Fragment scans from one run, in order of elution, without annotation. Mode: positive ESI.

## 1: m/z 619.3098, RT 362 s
97.106 136; 161.019 116; 175.133 112; 221.138 118; 227.129 112; 318.325 132; 327.142 122; 364.096 116; 459.350 114; 499.358 225; 515.048 118; 539.345 149; 560.547 116; 619.309 1000

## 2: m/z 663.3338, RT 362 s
76.015 72; 133.083 73; 161.095 95; 269.201 82; 281.991 90; 386.222 73; 399.261 76; 440.257 90; 449.170 76; 543.505 98; 544.386 86; 583.440 87; 637.365 98; 663.337 1000

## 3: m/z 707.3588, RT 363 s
133.088 159; 161.102 135; 177.112 152; 192.946 110; 245.126 141; 282.241 146; 309.111 137; 321.240 117; 395.263 126; 535.632 137; 588.476 119; 687.381 144; 699.053 148; 707.359 1000

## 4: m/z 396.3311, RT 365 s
85.027 475; 113.128 195; 194.063 195; 221.138 238; 237.221 238; 239.150 716; 256.978 207; 269.155 199; 282.141 211; 296.294 1000; 322.064 268; 377.312 241; 379.308 579; 394.296 356

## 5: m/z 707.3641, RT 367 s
99.043 134; 133.088 129; 195.064 129; 243.117 179; 250.899 132; 277.218 139; 334.177 118; 353.217 120; 401.145 148; 560.990 146; 584.168 129; 664.123 172; 705.358 129; 707.360 1000

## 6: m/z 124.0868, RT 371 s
123.092 187; 123.120 173; 124.037 330; 124.088 1000; 124.119 323

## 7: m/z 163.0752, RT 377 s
86.958 245; 105.033 711; 106.039 289; 106.141 333; 120.981 191; 145.074 172; 163.077 1000

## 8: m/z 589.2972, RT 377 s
177.109 109; 214.187 144; 221.143 107; 243.179 144; 315.275 123; 367.251 109; 379.191 136; 401.233 115; 413.397 105; 469.354 165; 509.342 111; 509.400 200; 544.390 134; 589.299 1000

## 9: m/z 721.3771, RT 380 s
238.219 39; 269.242 34; 289.220 34; 309.125 42; 413.191 34; 442.156 39; 468.728 43; 560.810 45; 601.428 162; 602.428 60; 603.449 46; 620.442 133; 621.453 48; 721.375 1000

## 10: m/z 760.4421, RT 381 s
241.990 57; 267.052 57; 339.224 64; 374.013 58; 390.259 59; 393.112 56; 421.246 74; 446.283 56; 658.509 76; 659.527 143; 663.464 1000; 664.469 467; 665.474 112; 673.453 62

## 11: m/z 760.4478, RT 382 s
145.125 104; 147.104 57; 219.120 63; 258.816 61; 259.149 66; 307.119 63; 371.215 68; 531.691 59; 663.460 1000; 664.464 447; 665.471 100; 666.482 74; 685.422 63; 757.529 60

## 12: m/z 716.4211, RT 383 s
131.072 99; 169.094 95; 177.109 96; 230.152 76; 298.173 116; 571.143 89; 575.427 81; 582.846 82; 619.437 1000; 619.529 103; 620.438 401; 621.448 77; 640.349 99; 716.429 78

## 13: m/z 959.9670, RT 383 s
89.054 275; 176.063 309; 189.939 348; 275.268 280; 379.167 314; 465.377 275; 561.238 420; 590.299 314; 735.427 280; 830.235 304; 867.708 300; 957.469 271; 958.005 295; 959.969 1000

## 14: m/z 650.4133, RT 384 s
99.084 307; 177.110 791; 178.116 250; 183.211 266; 193.120 266; 256.236 242; 371.159 262; 371.233 279; 372.220 250; 373.241 320; 553.430 574; 570.451 1000; 571.456 685; 572.446 328

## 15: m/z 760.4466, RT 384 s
87.044 70; 133.087 91; 145.122 88; 219.129 85; 277.102 91; 405.874 73; 470.063 73; 659.512 101; 663.465 1000; 663.547 85; 664.473 303; 665.404 110; 665.463 105; 753.941 94

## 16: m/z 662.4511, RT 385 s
87.044 49; 134.098 44; 158.129 71; 173.077 44; 227.200 94; 228.212 80; 377.180 48; 385.187 41; 453.147 45; 619.406 189; 620.411 116; 659.466 49; 660.483 47; 662.451 1000

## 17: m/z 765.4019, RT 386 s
138.096 96; 168.046 99; 255.238 105; 275.024 102; 318.198 117; 327.193 96; 405.097 105; 645.461 217; 646.460 117; 663.455 148; 664.478 133; 665.478 161; 762.571 234; 765.404 1000

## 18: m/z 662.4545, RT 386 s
133.084 77; 157.122 43; 190.120 37; 227.199 113; 228.202 94; 543.393 31; 608.555 29; 619.406 113; 620.397 129; 642.438 34; 659.480 64; 660.480 74; 660.522 34; 662.454 1000

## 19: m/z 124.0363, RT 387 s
123.047 99; 123.082 184; 123.098 181; 124.042 351; 124.059 190; 124.088 1000

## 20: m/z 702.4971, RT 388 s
133.091 85; 171.137 75; 192.055 90; 227.200 1000; 227.272 81; 228.209 136; 229.208 87; 271.222 78; 605.432 97; 606.432 97; 619.433 154; 620.449 122; 685.474 89; 702.502 451

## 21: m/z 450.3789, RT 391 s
133.081 171; 133.097 220; 145.120 1000; 145.153 165; 146.123 323; 208.070 230; 236.016 205; 297.181 196; 328.816 258; 363.255 168; 387.293 189; 395.793 177; 415.234 174; 433.348 298

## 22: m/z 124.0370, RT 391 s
100.034 272; 109.032 98; 124.039 1000

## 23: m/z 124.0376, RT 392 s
107.059 333; 119.153 274; 124.035 1000

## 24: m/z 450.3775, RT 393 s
97.066 216; 133.090 245; 145.122 1000; 146.151 282; 171.113 219; 218.183 208; 232.189 253; 265.155 201; 348.722 249; 351.206 219; 369.292 208; 409.212 249; 434.358 208; 442.299 230

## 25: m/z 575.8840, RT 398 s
83.983 521; 102.071 571; 111.118 521; 133.084 714; 155.101 529; 174.154 521; 177.114 1000; 254.139 679; 261.712 529; 301.276 614; 564.893 964; 567.866 657; 573.401 921; 573.896 507

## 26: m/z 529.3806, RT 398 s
89.060 600; 102.069 397; 133.085 637; 164.106 297; 166.088 410; 177.111 660; 221.137 337; 232.131 287; 243.152 357; 436.767 633; 520.875 417; 523.338 330; 523.874 397; 529.379 1000

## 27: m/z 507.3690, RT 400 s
89.060 949; 133.085 765; 166.087 566; 177.111 397; 213.221 566; 232.128 419; 243.150 515; 301.277 559; 317.712 357; 415.258 463; 498.857 1000; 499.346 908; 499.844 416; 501.325 713

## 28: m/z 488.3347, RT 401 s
85.104 243; 89.058 540; 133.086 1000; 177.114 537; 178.119 353; 188.103 310; 210.113 335; 221.139 438; 254.144 270; 276.158 245; 333.188 382; 477.340 290; 479.316 398; 479.817 422

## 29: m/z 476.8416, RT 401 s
89.060 1000; 119.086 419; 133.084 628; 140.066 430; 177.111 704; 189.039 518; 203.054 424; 232.124 436; 243.157 948; 384.227 744; 392.744 430; 399.300 488; 443.299 430; 474.348 622

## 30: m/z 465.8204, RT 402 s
89.061 683; 117.095 417; 133.085 1000; 166.091 276; 169.197 344; 177.112 921; 221.137 419; 265.167 295; 283.173 268; 362.218 335; 370.734 287; 373.213 305; 454.829 285; 463.303 425

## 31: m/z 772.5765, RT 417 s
81.070 104; 99.080 188; 117.090 113; 157.121 315; 168.038 93; 175.134 110; 183.066 122; 215.189 99; 349.000 94; 428.755 99; 429.277 94; 486.847 91; 756.579 124; 772.579 1000

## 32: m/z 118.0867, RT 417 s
118.086 1000

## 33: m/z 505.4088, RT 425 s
117.094 650; 119.095 393; 137.117 464; 145.121 1000; 149.139 521; 157.120 393; 175.033 400; 175.131 750; 208.139 400; 261.912 443; 331.851 407; 451.198 443; 502.992 428; 503.373 628

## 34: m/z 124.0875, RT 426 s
105.951 75; 124.088 1000

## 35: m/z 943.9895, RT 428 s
161.019 504; 168.043 447; 169.032 406; 393.014 382; 449.987 390; 480.285 406; 515.602 447; 592.572 471; 643.432 423; 647.330 431; 745.852 398; 821.461 447; 908.139 406; 943.990 1000

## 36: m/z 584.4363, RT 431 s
117.090 314; 118.056 319; 173.155 1000; 178.113 675; 185.135 335; 218.180 319; 232.183 324; 233.178 362; 261.709 340; 289.241 383; 301.211 410; 327.761 367; 370.041 372; 584.436 654

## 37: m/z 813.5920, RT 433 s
99.081 224; 157.122 1000; 175.133 208; 184.073 202; 215.164 464; 234.180 196; 265.252 189; 273.203 268; 274.205 208; 285.275 189; 291.216 394; 382.865 199; 497.355 199; 694.016 186

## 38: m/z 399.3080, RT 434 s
89.060 52; 107.070 43; 109.103 49; 185.806 53; 200.918 55; 224.977 45; 232.223 44; 294.279 50; 311.293 44; 329.163 62; 354.226 44; 397.280 61; 397.368 51; 399.310 1000

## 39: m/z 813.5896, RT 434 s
81.072 173; 99.081 193; 101.093 168; 115.074 168; 117.092 125; 127.145 130; 157.123 1000; 175.132 176; 215.165 416; 217.172 171; 233.176 193; 273.204 163; 332.251 125; 813.589 276

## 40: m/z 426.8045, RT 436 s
99.080 1000; 115.079 549; 139.119 558; 157.123 522; 157.148 655; 159.130 540; 177.120 496; 193.150 531; 206.143 540; 215.173 805; 234.184 752; 303.181 504; 418.289 584; 425.189 540

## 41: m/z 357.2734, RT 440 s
111.084 434; 115.113 371; 117.090 1000; 118.095 360; 137.103 366; 175.132 743; 175.157 411; 176.136 309; 177.165 354; 216.162 314; 233.168 554; 292.213 332; 310.308 332; 338.339 411

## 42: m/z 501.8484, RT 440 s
89.059 783; 117.091 453; 133.086 994; 151.094 397; 155.096 416; 219.121 422; 243.148 851; 308.231 553; 384.240 696; 384.735 435; 395.214 484; 491.375 410; 492.910 416; 493.337 1000

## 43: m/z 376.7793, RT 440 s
76.004 492; 81.031 798; 95.085 476; 97.100 452; 101.094 508; 115.110 1000; 116.114 967; 175.165 589; 185.132 597; 196.879 460; 231.193 629; 308.259 669; 347.179 831; 357.384 540

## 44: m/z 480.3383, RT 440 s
89.061 1000; 99.119 911; 133.090 871; 155.102 686; 166.088 621; 177.115 887; 200.122 589; 265.162 911; 333.186 823; 373.238 621; 373.727 653; 383.307 653; 469.335 871; 471.321 911

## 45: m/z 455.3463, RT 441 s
93.078 331; 133.087 500; 166.089 581; 177.111 1000; 199.133 385; 210.112 614; 242.182 292; 265.158 343; 276.156 322; 319.260 322; 340.209 441; 350.930 326; 351.219 576; 449.312 517

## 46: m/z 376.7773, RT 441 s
101.111 570; 103.120 614; 112.117 562; 115.032 482; 115.111 535; 116.118 640; 117.095 623; 123.054 544; 158.987 544; 173.152 1000; 185.135 649; 234.087 482; 251.161 491; 270.151 562

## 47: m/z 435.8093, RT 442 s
89.062 995; 144.072 344; 177.110 867; 178.092 339; 188.128 372; 210.112 605; 221.135 367; 319.195 389; 329.185 372; 329.691 367; 330.242 367; 416.301 372; 419.226 339; 427.292 1000

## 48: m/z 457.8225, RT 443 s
89.061 569; 102.073 356; 133.085 1000; 177.117 356; 210.122 352; 252.167 416; 283.175 421; 361.333 495; 377.209 446; 447.333 772; 447.827 346; 448.346 436; 449.806 376; 450.299 366

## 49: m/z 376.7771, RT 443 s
81.031 333; 115.112 500; 116.116 530; 117.088 447; 173.154 1000; 174.159 333; 175.133 561; 197.107 432; 213.075 394; 242.925 364; 289.129 485; 318.177 348; 332.290 371; 371.236 402

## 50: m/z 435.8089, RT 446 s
89.061 1000; 99.116 453; 111.117 484; 133.083 484; 177.109 453; 186.123 453; 232.126 719; 309.185 500; 318.193 664; 318.694 602; 393.208 492; 421.361 500; 427.296 828; 427.816 602

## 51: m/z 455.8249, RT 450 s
81.031 265; 99.081 630; 101.093 329; 121.106 227; 157.122 1000; 158.121 268; 175.139 218; 177.119 398; 178.123 202; 206.135 365; 233.173 326; 235.163 301; 371.235 318; 447.811 202

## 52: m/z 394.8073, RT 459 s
81.033 208; 108.083 208; 115.113 666; 116.114 246; 117.091 530; 173.154 1000; 175.131 350; 177.054 246; 185.131 230; 231.201 265; 232.187 214; 233.176 328; 311.212 278; 393.207 211

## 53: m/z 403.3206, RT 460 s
81.035 600; 100.092 288; 115.111 642; 117.089 488; 167.045 304; 171.141 438; 173.152 1000; 175.135 433; 214.152 704; 215.125 296; 232.195 288; 233.175 275; 249.205 288; 367.343 333

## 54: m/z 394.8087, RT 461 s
80.952 244; 115.111 1000; 116.118 240; 117.093 492; 118.093 233; 173.154 450; 173.182 240; 175.132 740; 176.993 218; 185.135 435; 196.873 229; 206.085 252; 233.174 279; 313.207 267

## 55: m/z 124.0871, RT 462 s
115.152 36; 124.088 1000

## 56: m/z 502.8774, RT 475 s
99.081 455; 101.097 375; 115.074 335; 117.091 681; 118.095 250; 157.123 1000; 175.135 691; 177.116 249; 206.139 302; 215.164 766; 233.177 483; 251.181 242; 407.289 222; 429.297 257

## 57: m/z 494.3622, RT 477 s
81.072 317; 99.083 276; 115.074 1000; 117.091 886; 133.086 281; 157.125 455; 166.119 345; 175.133 870; 177.115 289; 177.165 297; 233.176 350; 320.187 260; 370.730 264; 373.211 492

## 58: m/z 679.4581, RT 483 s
256.895 611; 281.900 437; 308.164 373; 391.202 365; 460.940 484; 495.255 413; 544.770 381; 603.450 603; 606.158 373; 606.403 437; 608.397 1000; 663.458 389; 677.612 405; 679.466 611

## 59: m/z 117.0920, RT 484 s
75.058 1000

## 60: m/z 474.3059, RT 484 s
115.110 519; 117.094 241; 126.138 270; 173.153 248; 174.070 281; 203.031 252; 207.028 256; 247.053 600; 249.064 589; 289.149 248; 338.233 252; 472.292 519; 472.799 241; 474.305 1000

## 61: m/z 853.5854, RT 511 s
101.098 309; 115.114 705; 117.090 712; 137.103 121; 173.153 1000; 175.132 266; 203.164 119; 231.193 200; 233.171 312; 273.183 131; 349.256 167; 525.859 181; 807.988 225; 851.613 167

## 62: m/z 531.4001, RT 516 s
99.081 59; 101.095 62; 115.076 72; 115.112 594; 117.092 1000; 118.096 82; 173.115 43; 173.154 338; 174.155 61; 175.133 498; 233.174 292; 291.218 113; 309.229 49; 349.259 56

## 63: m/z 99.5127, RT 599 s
74.936 116; 76.931 128; 78.999 159; 79.020 173; 87.005 551; 87.940 139; 88.004 1000; 88.022 460; 89.002 157; 96.016 173; 97.010 938; 98.006 540

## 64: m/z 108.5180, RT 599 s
87.005 487; 90.948 427; 98.015 1000; 98.912 107; 99.017 460

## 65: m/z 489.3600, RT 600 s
115.112 704; 116.049 377; 117.093 418; 164.098 403; 173.154 821; 175.132 1000; 185.137 357; 215.145 403; 225.812 475; 244.169 408; 261.150 352; 272.702 551; 280.178 449; 338.720 377

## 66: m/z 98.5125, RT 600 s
77.999 187; 79.000 72; 86.007 60; 87.004 1000; 88.004 160; 90.011 48; 90.948 66; 92.932 32; 96.009 376; 97.010 232

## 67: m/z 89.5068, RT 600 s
77.997 35; 79.017 57; 82.999 32; 86.006 67; 87.004 1000; 88.004 94

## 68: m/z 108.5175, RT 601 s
77.004 55; 77.999 126; 86.006 53; 87.004 1000; 89.939 43; 95.010 45; 96.011 180; 97.025 76; 97.987 31; 98.016 137; 98.064 52; 99.013 68; 99.949 39; 106.943 42

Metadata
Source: Homo sapiens
Acquired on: maXis
Study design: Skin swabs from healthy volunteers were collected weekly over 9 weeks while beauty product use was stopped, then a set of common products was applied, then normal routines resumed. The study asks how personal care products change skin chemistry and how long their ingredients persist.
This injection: time: week 4; clinical group: healthy; method: C18 positive ESI, maXis Q-TOF; treatment: common beauty products applied; material: skin swab, Armpit
Title: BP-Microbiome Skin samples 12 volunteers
